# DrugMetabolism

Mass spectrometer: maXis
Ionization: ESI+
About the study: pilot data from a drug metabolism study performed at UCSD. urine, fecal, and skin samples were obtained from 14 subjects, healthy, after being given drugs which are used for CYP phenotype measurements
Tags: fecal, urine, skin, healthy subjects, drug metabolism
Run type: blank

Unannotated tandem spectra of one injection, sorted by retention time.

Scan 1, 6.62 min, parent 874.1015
874.1004[791];
872.5916[999];
872.0942[155];
871.6486[249];
871.5991[89];
871.1212[92];
870.6835[89];
853.5917[107];
845.5822[147];
845.0749[203];
844.5803[198];
641.4277[89];
621.4208[132];
579.3687[86];
563.3751[117];
554.3398[86];
525.3450[114];
505.3340[99];
496.8384[84];
447.2948[94];
333.2103[114];
273.0077[112];
244.1661[102];
159.1328[122];
157.1160[158];
117.0861[193];
101.0929[155];
99.0752[114]

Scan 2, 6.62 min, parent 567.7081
565.5695[955];
564.6983[265];
500.9598[265];
425.3095[283];
416.2230[256];
329.1826[274];
309.3184[265];
299.3032[645];
291.1449[327];
286.8584[274];
282.2719[292];
270.1421[265];
262.1306[371];
261.1362[407];
233.1724[283];
232.1180[310];
231.7957[371];
213.7845[699];
204.1488[292];
204.0892[256];
195.7671[318];
194.7698[681];
184.0960[256];
175.1313[681];
175.0638[248];
174.0654[583];
117.0860[999];
108.0785[310]

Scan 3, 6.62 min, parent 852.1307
850.1282[104];
782.4898[127];
697.5075[109];
483.3363[125];
474.3545[120];
425.3183[199];
367.2700[145];
329.2384[154];
320.7423[102];
320.2439[236];
309.2289[113];
291.2163[195];
262.1958[462];
244.1606[106];
233.1729[700];
224.1709[181];
195.1455[120];
175.1318[999];
166.1258[313];
159.1366[211];
137.1033[118];
133.0803[111];
117.0883[523];
115.0706[247];
108.0814[179];
101.0945[197];
99.0750[193];
87.0387[104]

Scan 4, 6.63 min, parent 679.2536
677.4840[20];
605.3685[20];
366.1388[320];
365.1360[999];
338.1115[117];
337.1054[445];
108.0816[36]

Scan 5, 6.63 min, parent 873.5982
873.5973[999];
872.0974[87];
871.6306[146];
871.1263[115];
853.5716[44];
822.2346[67];
786.0750[47];
737.5081[74];
679.4560[59];
621.4210[73];
563.3776[54];
562.3588[45];
542.4673[50];
460.9716[64];
389.2140[45];
380.7836[49];
350.2694[43];
293.2026[65];
291.2162[88];
262.1926[43];
233.1741[160];
217.1030[67];
186.1190[65];
175.1311[70];
117.0879[127];
115.0758[75];
101.0928[70];
99.0744[48]

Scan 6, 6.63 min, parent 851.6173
655.4619[128];
541.3839[119];
484.3737[112];
425.3116[147];
407.3071[151];
378.7713[128];
349.2668[205];
347.2400[121];
319.1794[147];
291.2175[198];
273.2058[161];
271.2027[135];
262.1947[242];
233.1753[999];
224.1671[114];
204.1501[147];
195.1459[147];
175.1309[629];
175.0729[116];
166.1238[317];
157.1178[177];
138.1084[114];
117.0863[901];
115.0733[210];
108.0815[282];
101.0922[326];
99.0769[333];
87.0376[184]

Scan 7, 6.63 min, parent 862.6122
860.9382[286];
860.0864[477];
859.5787[449];
859.0774[369];
853.5873[280];
833.5981[493];
679.4587[309];
621.4044[455];
505.3291[398];
503.3176[490];
447.3004[375];
389.2566[550];
360.7554[337];
360.2444[420];
331.2264[296];
302.7087[375];
302.2061[837];
291.2185[293];
273.1848[713];
244.1652[582];
233.1751[999];
215.1457[751];
186.1218[652];
175.1295[713];
157.1187[643];
117.0881[849];
115.0705[493];
101.0913[598]

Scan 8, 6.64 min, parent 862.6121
859.5878[487];
859.0736[558];
858.5859[281];
795.5381[249];
737.5081[364];
679.4628[394];
621.4199[285];
563.3788[257];
447.3110[301];
389.2628[406];
360.7605[267];
331.2238[346];
302.2095[499];
301.1966[340];
291.2144[285];
273.1874[433];
264.1823[247];
244.1654[605];
243.1575[380];
233.1745[615];
215.1437[360];
214.1390[326];
186.1232[512];
175.1297[548];
157.1209[489];
117.0876[999];
115.0708[457];
99.0768[491]

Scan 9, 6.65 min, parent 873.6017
873.6019[999];
872.0988[96];
871.6310[137];
871.5735[27];
871.1348[89];
870.1201[86];
844.5682[42];
737.5010[27];
679.4691[27];
679.4329[29];
621.4260[39];
619.4084[37];
554.7314[27];
467.3102[35];
447.3111[33];
409.2716[26];
355.2550[26];
346.1101[27];
327.1795[39];
233.1739[40];
214.1390[44];
206.1406[47];
195.1477[34];
186.1205[30];
175.1303[98];
166.1254[28];
117.0847[61];
99.0742[38]

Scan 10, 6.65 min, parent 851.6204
849.6084[148];
847.6380[199];
541.3964[194];
525.3502[141];
483.3531[136];
425.3122[247];
349.2557[221];
309.2341[274];
292.2243[141];
291.2184[408];
262.1944[519];
234.1833[159];
233.1724[845];
215.1577[164];
204.1489[229];
195.1492[186];
176.1334[174];
175.1299[999];
166.1260[325];
159.1351[186];
157.1217[257];
137.1057[478];
118.0895[136];
117.0869[825];
115.0726[375];
108.0814[425];
101.0926[561];
99.0759[269]

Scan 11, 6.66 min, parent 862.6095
859.5831[448];
859.0785[742];
858.5878[512];
795.5420[314];
737.5054[373];
679.4622[342];
621.4185[376];
561.3581[385];
447.3035[389];
389.2535[430];
331.2305[392];
330.2159[321];
302.2060[647];
273.1862[758];
272.1805[340];
244.1655[637];
243.1581[321];
233.1736[494];
215.1426[491];
214.1367[356];
186.1230[645];
185.1147[624];
175.1306[770];
157.1211[519];
157.1006[427];
117.0874[999];
115.0714[482];
99.0751[562]

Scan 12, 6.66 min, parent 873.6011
873.6010[999];
872.0838[50];
871.6342[68];
871.1199[65];
870.6161[29];
870.1101[28];
853.5770[20];
795.5175[16];
737.4869[22];
679.4594[19];
564.4035[15];
563.3826[23];
554.8751[23];
447.8127[20];
447.2928[28];
337.1057[14];
309.2777[22];
291.2046[14];
233.1739[21];
215.1409[23];
186.1214[16];
175.1286[23];
173.1162[19];
159.1349[21];
137.1017[19];
115.0735[22];
108.0813[18];
99.0774[19]

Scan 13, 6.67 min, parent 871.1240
871.1208[999];
867.5738[166];
853.5682[159];
795.5508[155];
621.4105[272];
564.3770[193];
563.3732[166];
506.3351[185];
505.3387[291];
503.3064[185];
447.2935[443];
409.2828[166];
389.2501[246];
380.7696[189];
302.2150[223];
273.1864[151];
255.0886[151];
244.1688[325];
233.1779[390];
227.1993[586];
215.1638[257];
215.1399[204];
186.1262[163];
175.1321[594];
157.1178[163];
117.0890[454];
115.0718[322];
97.0618[250]

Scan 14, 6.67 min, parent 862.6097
859.5828[522];
859.0797[999];
858.5751[737];
737.5009[351];
679.4583[346];
621.4200[260];
505.3352[334];
503.3201[278];
447.2926[344];
389.2556[350];
331.2263[473];
302.7084[265];
302.2099[516];
273.1870[913];
272.1775[451];
244.1637[640];
243.1590[320];
233.1737[452];
215.1435[478];
186.1220[462];
185.1145[447];
175.1310[496];
157.1195[330];
157.1011[333];
117.0877[735];
115.0711[375];
101.0918[472];
99.0769[339]

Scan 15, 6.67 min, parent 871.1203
871.1172[999];
869.0975[199];
868.6526[182];
867.9140[182];
862.5991[332];
853.5817[426];
737.4968[360];
679.4603[150];
621.4293[206];
619.4008[203];
563.3694[304];
505.3346[255];
447.2898[384];
389.2529[203];
293.2015[192];
273.1908[248];
244.1622[311];
243.1624[192];
233.1733[220];
206.1384[210];
186.1234[150];
175.1298[154];
157.1295[297];
117.0870[346];
101.0908[290];
99.0758[189];
87.0384[185];
81.0255[210]

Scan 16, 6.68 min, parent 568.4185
565.5770[93];
565.4759[77];
551.3367[84];
406.3430[77];
367.2726[81];
311.3175[125];
299.3073[109];
291.2056[112];
284.2996[72];
282.2945[74];
279.2474[74];
262.1987[77];
251.1343[93];
233.1752[260];
211.0959[70];
195.0700[72];
175.1287[572];
175.0606[79];
174.1197[95];
166.1248[130];
146.1146[91];
137.1042[225];
117.0866[999];
115.0723[158];
108.0823[579];
99.0765[121];
99.0457[70];
87.0392[242]

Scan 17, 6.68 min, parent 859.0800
859.0789[999];
738.5070[198];
737.5049[254];
679.4620[233];
677.4427[205];
621.4175[267];
563.3734[346];
505.3372[237];
503.3258[200];
447.2988[346];
389.2500[227];
331.2221[217];
302.2071[319];
273.1872[356];
270.7101[201];
244.1661[528];
243.1569[291];
233.1737[277];
215.1436[496];
186.1227[348];
185.1131[199];
175.1316[638];
157.1181[329];
157.1044[263];
117.0881[360];
115.0709[232];
101.0925[240];
99.0768[261]

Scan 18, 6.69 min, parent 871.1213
871.1216[999];
868.6669[82];
867.6763[63];
853.5802[76];
796.5461[78];
795.5481[102];
737.5082[75];
679.4547[118];
622.4201[74];
621.4221[173];
563.3737[139];
525.3462[80];
505.3358[72];
503.3210[69];
447.2901[146];
389.2733[69];
389.2562[70];
302.2107[65];
273.1853[124];
244.1646[185];
233.1742[100];
186.1230[197];
175.1312[100];
157.1204[89];
133.0846[65];
117.0880[229];
115.0723[143];
99.0761[132]

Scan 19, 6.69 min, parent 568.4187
565.5622[187];
483.3446[100];
426.3186[77];
425.3114[71];
395.3669[83];
369.2741[108];
310.3040[71];
309.2206[71];
299.3105[102];
291.2161[89];
282.2776[137];
235.1835[71];
233.1734[330];
232.1165[66];
215.1626[100];
195.1488[66];
175.1320[557];
173.1180[147];
166.1237[278];
157.1196[185];
137.1024[588];
117.0872[999];
115.0692[168];
108.0808[583];
100.0805[108];
99.0758[96];
87.0380[204];
79.0593[73]

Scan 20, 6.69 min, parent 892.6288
890.6669[331];
889.6550[999];
863.1208[437];
862.6094[289];
853.5888[260];
795.5553[207];
679.4653[390];
563.3751[323];
505.3391[321];
448.3067[228];
447.2948[522];
445.2704[215];
389.2588[464];
360.2536[239];
331.2205[254];
302.2079[517];
273.1868[403];
244.1635[360];
243.1570[254];
235.1633[215];
233.1718[334];
215.1469[310];
186.1230[390];
175.1295[482];
157.0993[244];
117.0869[382];
115.0721[321];
99.0745[252]

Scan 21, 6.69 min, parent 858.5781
858.5794[999];
795.5398[276];
737.4998[353];
679.4574[273];
621.4158[323];
563.3790[273];
561.3594[201];
505.3363[420];
447.2879[266];
389.2537[194];
331.2280[220];
302.2044[228];
273.1864[384];
244.1665[507];
233.1757[331];
215.1432[414];
214.1353[236];
206.1384[148];
197.1158[149];
186.1228[327];
185.1148[200];
175.1305[406];
157.1203[192];
157.0987[155];
117.0880[488];
115.0711[205];
99.0760[222];
87.0394[141]

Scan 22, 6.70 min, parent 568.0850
565.5620[289];
565.4767[41];
483.3528[106];
425.3132[68];
407.3087[69];
367.2671[102];
344.0327[47];
327.3423[50];
309.2249[107];
291.2164[98];
234.1837[58];
233.1727[345];
204.1508[67];
175.1313[723];
173.1151[39];
166.1255[202];
158.1262[49];
157.1159[61];
138.1072[53];
137.1030[260];
118.0942[49];
117.0871[999];
116.0740[45];
115.0731[277];
108.0822[836];
101.0940[73];
99.0759[154];
87.0383[249]

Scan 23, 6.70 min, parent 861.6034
860.0858[249];
859.5795[637];
859.0800[999];
858.5760[965];
853.5847[177];
795.5419[228];
737.4993[257];
679.4604[416];
621.4196[357];
563.3762[238];
505.3356[306];
447.2962[395];
389.2644[310];
360.2490[193];
331.2278[310];
302.2082[437];
273.1857[599];
244.1653[576];
243.1571[190];
233.1749[350];
215.1456[460];
186.1217[521];
175.1313[511];
157.1196[404];
157.1009[250];
117.0871[532];
101.0913[270];
99.0759[216]

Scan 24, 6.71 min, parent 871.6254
871.6284[999];
870.1218[360];
863.1119[124];
862.6249[150];
796.5687[114];
795.5540[230];
737.5034[200];
679.4608[238];
622.4216[133];
621.4230[318];
564.3766[112];
563.3813[176];
561.3596[130];
505.3386[198];
447.3012[134];
389.2577[142];
273.1829[126];
244.1654[191];
235.1587[147];
233.1750[129];
215.1452[148];
186.1229[318];
175.1300[143];
157.1189[142];
117.0874[163];
101.0916[147];
99.0776[177];
81.0238[135]

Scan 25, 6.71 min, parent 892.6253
890.6646[337];
889.6532[688];
795.5391[372];
737.4924[366];
679.4524[350];
621.4101[395];
563.3883[524];
561.3606[245];
506.3422[264];
505.3400[258];
447.2932[551];
445.2703[277];
418.8006[240];
389.2599[438];
360.2472[659];
331.2268[456];
302.7140[237];
302.2097[588];
291.2149[343];
273.1858[657];
272.1763[237];
244.1644[527];
233.1760[567];
215.1448[757];
186.1241[699];
175.1316[999];
157.1174[271];
117.0885[372]

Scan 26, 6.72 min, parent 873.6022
873.6014[999];
871.6266[82];
871.1219[73];
870.6362[8];
870.1168[16];
863.1146[8];
796.5472[6];
795.5367[8];
737.4999[16];
679.4635[16];
622.4242[7];
621.4156[9];
563.3854[8];
505.3528[6];
505.3255[8];
448.3009[6];
447.2912[13];
389.2545[8];
331.2259[7];
273.1858[21];
244.1648[12];
233.1740[7];
215.1479[9];
186.1244[15];
175.1312[9];
157.1219[7];
117.0886[10];
101.0923[6]

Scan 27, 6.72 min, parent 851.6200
541.3922[85];
483.3578[104];
425.3153[96];
367.2717[168];
349.2589[242];
320.2386[153];
291.7178[112];
291.2165[541];
262.1965[384];
234.1762[83];
233.1742[999];
224.1697[84];
204.1532[344];
200.1214[100];
195.1478[265];
176.1340[112];
175.1309[920];
173.1161[82];
166.1266[416];
159.1344[178];
157.1196[356];
137.1038[265];
117.0876[742];
115.0716[366];
108.0821[415];
101.0918[208];
99.0771[211];
87.0393[162]

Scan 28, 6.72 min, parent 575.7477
563.3727[269];
561.3641[118];
505.3380[191];
483.3454[120];
448.2947[140];
447.2997[448];
389.2542[186];
337.1008[196];
244.1704[110];
243.1548[125];
235.1590[110];
233.1714[338];
215.1435[622];
214.1304[115];
206.1424[260];
196.1387[181];
195.8053[580];
195.1475[125];
186.1207[196];
177.1120[105];
175.1298[377];
166.1271[416];
159.1361[208];
137.1056[713];
117.0870[999];
108.0823[671];
99.0748[145];
81.0229[159]

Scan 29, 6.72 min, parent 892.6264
890.6672[382];
889.6509[529];
853.5892[372];
795.5441[380];
737.5008[377];
679.4600[688];
621.4179[487];
563.3761[546];
505.3424[340];
447.2982[384];
418.2943[394];
389.2501[330];
360.2511[495];
331.2283[372];
313.2014[264];
311.2125[299];
302.7094[279];
302.2073[358];
273.1854[698];
244.1649[747];
233.1742[521];
215.1440[698];
186.1213[512];
175.1306[639];
157.1208[384];
117.0878[999];
99.0750[441];
87.0407[279]

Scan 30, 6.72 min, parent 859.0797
859.0799[999];
853.5876[146];
795.5403[265];
738.5018[150];
737.4991[400];
679.4600[315];
621.4188[363];
619.4033[164];
563.3799[363];
561.3594[147];
505.3363[416];
447.2924[464];
389.2507[242];
302.2053[338];
291.2202[160];
273.1869[469];
244.1667[430];
235.1624[145];
233.1769[321];
215.1438[418];
186.1225[307];
175.1318[413];
157.1196[275];
157.1017[168];
117.0877[480];
115.0702[185];
101.0915[187];
99.0761[272]
